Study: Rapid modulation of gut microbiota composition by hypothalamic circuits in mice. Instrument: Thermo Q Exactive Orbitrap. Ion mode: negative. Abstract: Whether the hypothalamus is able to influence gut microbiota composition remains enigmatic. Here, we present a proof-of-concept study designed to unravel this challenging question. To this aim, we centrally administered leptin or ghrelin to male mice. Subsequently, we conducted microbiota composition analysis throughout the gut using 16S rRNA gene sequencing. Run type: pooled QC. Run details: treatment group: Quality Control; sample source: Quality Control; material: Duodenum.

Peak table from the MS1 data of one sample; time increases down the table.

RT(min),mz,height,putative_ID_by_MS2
0.29,149.9956,4.7e6,
0.29,68.9958,8.7e5,
0.46,89.0251,7.8e5,
0.78,91.0044,8.5e7,
0.83,465.3051,2.9e7,
0.83,265.1477,4.9e6,
0.83,293.1786,1.1e6,
0.83,467.2992,7.1e5,
0.89,327.2332,6.9e6,
0.89,303.2331,2.6e6,
0.89,361.2023,8.7e5,
0.95,313.2387,1.1e7,C18H33O4-
0.95,399.2757,4.0e6,
0.95,295.2281,2.1e6,
0.95,80.9753,1.4e6,
0.95,423.2754,1.3e6,
1.00,453.2860,9.6e6,cholic acid; C24H40O5 [M+HCOO]-
1.00,451.2701,2.1e6,C25H39O7-
1.00,128.0366,2.1e6,
1.00,321.2106,9.2e5,
1.06,498.2899,3.4e7,
1.06,512.2688,2.0e7,C26H42NO7S-
1.06,149.9957,1.2e7,
1.06,277.1226,9.1e5,
1.12,235.0257,8.5e5,
1.12,331.1222,7.9e5,C15H23O6S-
1.17,61.9883,8.6e6,
1.17,121.0309,9.4e5,
1.17,340.1187,7.9e5,
1.17,141.9250,7.3e5,
1.23,221.0129,3.3e6,
1.23,451.2701,2.1e6,
1.28,182.9896,1.3e8,
1.28,228.9946,7.4e7,
1.28,61.9883,9.6e6,
1.28,514.2839,8.9e6,
1.28,132.9931,2.4e6,
1.28,437.2909,2.1e6,C25H41O6-
1.28,245.9843,2.0e6,
1.28,125.9302,1.2e6,
1.28,166.9948,1.1e6,
1.34,117.0571,4.1e7,
1.34,129.0571,3.4e7,
1.34,172.0991,2.0e7,
1.34,131.0726,6.7e6,
1.34,83.0255,5.1e6,
1.34,103.0411,4.6e6,
1.34,187.0985,1.7e6,
1.34,143.0361,7.6e5,
1.39,91.0044,7.9e7,
1.39,158.0834,2.7e6,
1.39,145.0519,9.2e5,
1.39,133.0156,8.1e5,
1.39,144.9247,7.2e5,
1.45,222.0272,2.4e7,
1.45,465.3051,2.2e7,
1.45,190.0553,9.8e6,
1.45,202.1094,2.9e6,
1.45,451.2704,2.3e6,C25H39O7-
1.45,132.8692,8.5e5,
1.45,235.0651,8.5e5,
1.50,112.9871,1.8e8,
1.50,135.9723,4.6e7,
1.50,206.0136,1.4e7,
1.50,68.9958,1.0e7,
1.50,453.2858,7.1e6,cholic acid; C24H40O5 [M+HCOO]-
1.50,135.0313,5.9e6,
1.50,89.0225,4.6e6,
1.50,91.0293,3.2e6,
1.50,89.0231,2.7e6,
1.50,296.9816,2.0e6,
1.50,124.9564,2.0e6,
1.50,407.2805,1.8e6,
1.50,178.0520,1.4e6,
1.50,321.2108,1.3e6,
1.50,230.9982,9.0e5,
1.50,277.1229,7.2e5,
1.56,385.2236,1.6e7,
1.56,371.2080,1.1e7,
1.56,273.0202,9.8e6,
1.56,131.0363,3.8e6,
1.56,129.0207,3.5e6,
1.56,147.0676,1.4e6,
1.61,115.0414,1.2e6,
1.61,162.0242,1.0e6,
1.66,321.0444,2.6e7,
1.66,337.0392,9.6e6,
1.66,253.0179,1.4e6,
1.66,91.0293,9.7e5,
1.72,218.1041,2.5e7,
1.72,281.0992,4.1e6,
1.72,254.0803,4.1e6,
1.72,163.0261,3.3e6,
1.72,333.0078,2.3e6,C15H9O7S-
1.72,207.0517,2.0e6,
1.72,256.0775,1.4e6,
1.72,128.9344,9.8e5,
1.72,152.9972,8.2e5,
1.77,115.0051,4.2e6,
1.83,259.1298,2.0e6,
